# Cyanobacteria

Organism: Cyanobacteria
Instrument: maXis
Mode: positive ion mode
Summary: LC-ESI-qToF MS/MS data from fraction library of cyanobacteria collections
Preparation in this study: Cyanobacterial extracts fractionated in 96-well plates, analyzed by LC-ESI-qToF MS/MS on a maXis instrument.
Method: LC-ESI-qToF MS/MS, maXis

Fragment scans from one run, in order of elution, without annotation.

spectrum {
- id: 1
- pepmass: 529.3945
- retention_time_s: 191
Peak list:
Masse 123.119, Int. 70
Masse 124.122, Int. 37
Masse 140.144, Int. 63
Masse 161.062, Int. 42
Masse 189.083, Int. 34
Masse 212.170, Int. 39
Masse 221.979, Int. 33
Masse 228.111, Int. 87
Masse 249.137, Int. 36
Masse 261.145, Int. 40
Masse 262.121, Int. 50
Masse 265.151, Int. 42
Masse 282.085, Int. 36
Masse 291.076, Int. 33
Masse 295.198, Int. 36
Masse 342.265, Int. 56
Masse 357.264, Int. 33
Masse 401.222, Int. 37
Masse 412.174, Int. 38
Masse 437.252, Int. 36
Masse 449.112, Int. 45
Masse 471.957, Int. 37
Masse 482.379, Int. 100
Masse 483.380, Int. 44
Masse 484.196, Int. 58
Masse 526.267, Int. 33
Masse 527.245, Int. 34
Masse 527.294, Int. 48
}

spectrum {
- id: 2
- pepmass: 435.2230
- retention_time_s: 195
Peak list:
Masse 91.053, Int. 21
Masse 152.956, Int. 18
Masse 166.068, Int. 21
Masse 167.086, Int. 19
Masse 177.895, Int. 21
Masse 178.071, Int. 22
Masse 197.100, Int. 18
Masse 214.122, Int. 20
Masse 220.112, Int. 24
Masse 249.150, Int. 22
Masse 251.139, Int. 20
Masse 261.145, Int. 20
Masse 263.160, Int. 57
Masse 264.164, Int. 27
Masse 285.064, Int. 19
Masse 287.066, Int. 19
Masse 306.174, Int. 21
Masse 336.196, Int. 32
Masse 371.206, Int. 23
Masse 372.234, Int. 100
Masse 400.210, Int. 19
Masse 401.192, Int. 19
Masse 415.182, Int. 24
Masse 417.207, Int. 49
Masse 418.201, Int. 23
Masse 418.279, Int. 52
Masse 432.244, Int. 29
Masse 433.197, Int. 41
}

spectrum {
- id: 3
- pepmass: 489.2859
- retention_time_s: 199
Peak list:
Masse 100.970, Int. 8
Masse 134.097, Int. 8
Masse 147.123, Int. 8
Masse 154.080, Int. 8
Masse 161.092, Int. 7
Masse 204.138, Int. 9
Masse 205.139, Int. 7
Masse 263.155, Int. 6
Masse 277.034, Int. 9
Masse 287.198, Int. 7
Masse 288.913, Int. 7
Masse 295.099, Int. 7
Masse 339.104, Int. 7
Masse 354.216, Int. 7
Masse 355.183, Int. 8
Masse 361.205, Int. 6
Masse 377.856, Int. 7
Masse 394.229, Int. 8
Masse 407.197, Int. 100
Masse 407.258, Int. 7
Masse 408.209, Int. 15
Masse 413.333, Int. 9
Masse 428.220, Int. 7
Masse 433.523, Int. 10
Masse 445.206, Int. 10
Masse 451.184, Int. 8
Masse 463.980, Int. 8
Masse 489.279, Int. 17
}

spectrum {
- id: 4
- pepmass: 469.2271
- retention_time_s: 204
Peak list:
Masse 121.102, Int. 4
Masse 124.021, Int. 4
Masse 139.041, Int. 4
Masse 170.108, Int. 4
Masse 181.060, Int. 5
Masse 184.136, Int. 4
Masse 192.082, Int. 6
Masse 194.096, Int. 4
Masse 205.119, Int. 4
Masse 212.141, Int. 4
Masse 239.116, Int. 5
Masse 244.120, Int. 4
Masse 248.146, Int. 100
Masse 249.146, Int. 17
Masse 250.138, Int. 13
Masse 263.065, Int. 4
Masse 266.144, Int. 4
Masse 269.060, Int. 4
Masse 301.063, Int. 4
Masse 328.109, Int. 4
Masse 345.132, Int. 15
Masse 346.134, Int. 6
Masse 367.206, Int. 9
Masse 386.187, Int. 4
Masse 431.153, Int. 4
Masse 450.184, Int. 6
Masse 467.195, Int. 13
Masse 467.254, Int. 6
}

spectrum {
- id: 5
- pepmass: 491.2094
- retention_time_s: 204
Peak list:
Masse 133.103, Int. 47
Masse 149.095, Int. 37
Masse 170.092, Int. 30
Masse 175.093, Int. 33
Masse 179.966, Int. 39
Masse 190.133, Int. 29
Masse 207.093, Int. 33
Masse 217.105, Int. 47
Masse 217.158, Int. 33
Masse 235.124, Int. 29
Masse 249.137, Int. 29
Masse 261.107, Int. 29
Masse 268.111, Int. 29
Masse 270.130, Int. 85
Masse 271.134, Int. 37
Masse 329.052, Int. 33
Masse 341.221, Int. 33
Masse 343.242, Int. 42
Masse 367.110, Int. 100
Masse 371.144, Int. 29
Masse 407.196, Int. 81
Masse 409.966, Int. 42
Masse 413.270, Int. 29
Masse 431.226, Int. 55
Masse 478.259, Int. 40
Masse 488.206, Int. 32
Masse 489.187, Int. 76
Masse 489.274, Int. 88
}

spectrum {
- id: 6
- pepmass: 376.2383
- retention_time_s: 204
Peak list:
Masse 93.070, Int. 77
Masse 116.055, Int. 72
Masse 128.953, Int. 70
Masse 136.019, Int. 87
Masse 140.063, Int. 96
Masse 141.040, Int. 96
Masse 151.067, Int. 87
Masse 165.090, Int. 75
Masse 180.105, Int. 70
Masse 190.070, Int. 83
Masse 192.138, Int. 77
Masse 206.069, Int. 74
Masse 213.162, Int. 100
Masse 234.082, Int. 79
Masse 266.979, Int. 72
Masse 274.157, Int. 75
Masse 275.156, Int. 89
Masse 285.205, Int. 70
Masse 292.891, Int. 72
Masse 295.181, Int. 70
Masse 297.988, Int. 94
Masse 298.878, Int. 94
Masse 298.947, Int. 70
Masse 311.124, Int. 70
Masse 339.094, Int. 87
Masse 341.222, Int. 85
Masse 344.194, Int. 87
Masse 374.209, Int. 72
}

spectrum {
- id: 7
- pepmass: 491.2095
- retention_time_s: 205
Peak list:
Masse 164.105, Int. 21
Masse 177.047, Int. 18
Masse 177.217, Int. 14
Masse 190.070, Int. 14
Masse 205.087, Int. 15
Masse 242.155, Int. 17
Masse 248.149, Int. 16
Masse 263.158, Int. 23
Masse 270.130, Int. 100
Masse 271.130, Int. 30
Masse 309.126, Int. 16
Masse 327.134, Int. 13
Masse 332.054, Int. 15
Masse 334.889, Int. 14
Masse 337.096, Int. 17
Masse 360.253, Int. 14
Masse 367.108, Int. 38
Masse 372.391, Int. 15
Masse 407.196, Int. 55
Masse 414.264, Int. 24
Masse 422.158, Int. 15
Masse 430.880, Int. 14
Masse 430.929, Int. 17
Masse 477.680, Int. 14
Masse 488.171, Int. 22
Masse 489.138, Int. 26
Masse 489.187, Int. 50
Masse 489.279, Int. 30
}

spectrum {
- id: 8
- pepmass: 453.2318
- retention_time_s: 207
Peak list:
Masse 145.101, Int. 8
Masse 167.993, Int. 10
Masse 179.087, Int. 14
Masse 207.116, Int. 8
Masse 210.018, Int. 8
Masse 214.920, Int. 8
Masse 225.061, Int. 8
Masse 242.095, Int. 8
Masse 248.144, Int. 14
Masse 249.142, Int. 10
Masse 276.089, Int. 11
Masse 278.100, Int. 16
Masse 293.115, Int. 9
Masse 294.103, Int. 15
Masse 318.185, Int. 11
Masse 319.191, Int. 10
Masse 324.981, Int. 10
Masse 406.232, Int. 9
Masse 413.269, Int. 8
Masse 417.202, Int. 41
Masse 418.209, Int. 20
Masse 419.199, Int. 12
Masse 432.185, Int. 9
Masse 433.196, Int. 35
Masse 434.195, Int. 21
Masse 435.212, Int. 15
Masse 437.202, Int. 9
Masse 451.208, Int. 100
}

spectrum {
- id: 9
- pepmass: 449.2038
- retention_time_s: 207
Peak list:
Masse 101.000, Int. 17
Masse 107.086, Int. 29
Masse 117.069, Int. 21
Masse 136.121, Int. 18
Masse 137.044, Int. 30
Masse 147.012, Int. 17
Masse 151.062, Int. 18
Masse 158.013, Int. 16
Masse 163.110, Int. 24
Masse 165.018, Int. 18
Masse 166.979, Int. 18
Masse 192.089, Int. 17
Masse 209.085, Int. 17
Masse 228.078, Int. 17
Masse 228.101, Int. 18
Masse 246.131, Int. 16
Masse 248.166, Int. 29
Masse 258.099, Int. 18
Masse 266.186, Int. 19
Masse 276.096, Int. 19
Masse 291.110, Int. 19
Masse 309.095, Int. 22
Masse 405.209, Int. 23
Masse 410.188, Int. 16
Masse 417.206, Int. 29
Masse 431.179, Int. 100
Masse 433.193, Int. 48
Masse 435.216, Int. 34
}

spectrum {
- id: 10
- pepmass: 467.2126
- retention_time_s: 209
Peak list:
Masse 78.059, Int. 14
Masse 93.089, Int. 14
Masse 103.056, Int. 16
Masse 121.100, Int. 14
Masse 149.100, Int. 17
Masse 202.086, Int. 14
Masse 208.077, Int. 13
Masse 217.102, Int. 18
Masse 243.101, Int. 20
Masse 244.117, Int. 31
Masse 245.083, Int. 17
Masse 245.123, Int. 24
Masse 246.130, Int. 38
Masse 248.146, Int. 60
Masse 249.144, Int. 42
Masse 262.125, Int. 19
Masse 262.162, Int. 16
Masse 264.141, Int. 19
Masse 310.092, Int. 100
Masse 327.119, Int. 30
Masse 328.106, Int. 28
Masse 345.129, Int. 22
Masse 357.678, Int. 14
Masse 386.235, Int. 17
Masse 449.193, Int. 67
Masse 450.196, Int. 27
Masse 451.193, Int. 20
Masse 456.475, Int. 15
}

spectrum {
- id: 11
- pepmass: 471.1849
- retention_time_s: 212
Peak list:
Masse 150.955, Int. 9
Masse 158.068, Int. 6
Masse 166.119, Int. 6
Masse 173.103, Int. 6
Masse 182.153, Int. 8
Masse 233.124, Int. 7
Masse 248.145, Int. 8
Masse 249.150, Int. 8
Masse 281.180, Int. 7
Masse 284.077, Int. 6
Masse 311.094, Int. 7
Masse 321.179, Int. 6
Masse 327.120, Int. 7
Masse 330.106, Int. 6
Masse 333.158, Int. 6
Masse 334.157, Int. 9
Masse 367.212, Int. 10
Masse 387.247, Int. 7
Masse 407.215, Int. 9
Masse 421.199, Int. 7
Masse 425.235, Int. 6
Masse 427.207, Int. 7
Masse 451.214, Int. 7
Masse 468.160, Int. 6
Masse 468.203, Int. 12
Masse 469.213, Int. 17
Masse 469.383, Int. 8
Masse 471.179, Int. 100
}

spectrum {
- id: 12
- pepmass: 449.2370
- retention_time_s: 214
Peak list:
Masse 125.031, Int. 11
Masse 138.035, Int. 13
Masse 139.047, Int. 10
Masse 166.069, Int. 15
Masse 178.066, Int. 10
Masse 206.100, Int. 11
Masse 218.101, Int. 15
Masse 220.115, Int. 12
Masse 246.131, Int. 34
Masse 247.136, Int. 22
Masse 248.146, Int. 100
Masse 249.150, Int. 16
Masse 263.159, Int. 52
Masse 264.084, Int. 10
Masse 264.145, Int. 14
Masse 265.149, Int. 12
Masse 309.111, Int. 19
Masse 328.153, Int. 12
Masse 385.231, Int. 80
Masse 386.232, Int. 23
Masse 415.184, Int. 11
Masse 417.199, Int. 12
Masse 431.182, Int. 82
Masse 432.182, Int. 21
Masse 432.230, Int. 14
Masse 433.193, Int. 44
Masse 434.202, Int. 12
Masse 435.214, Int. 16
}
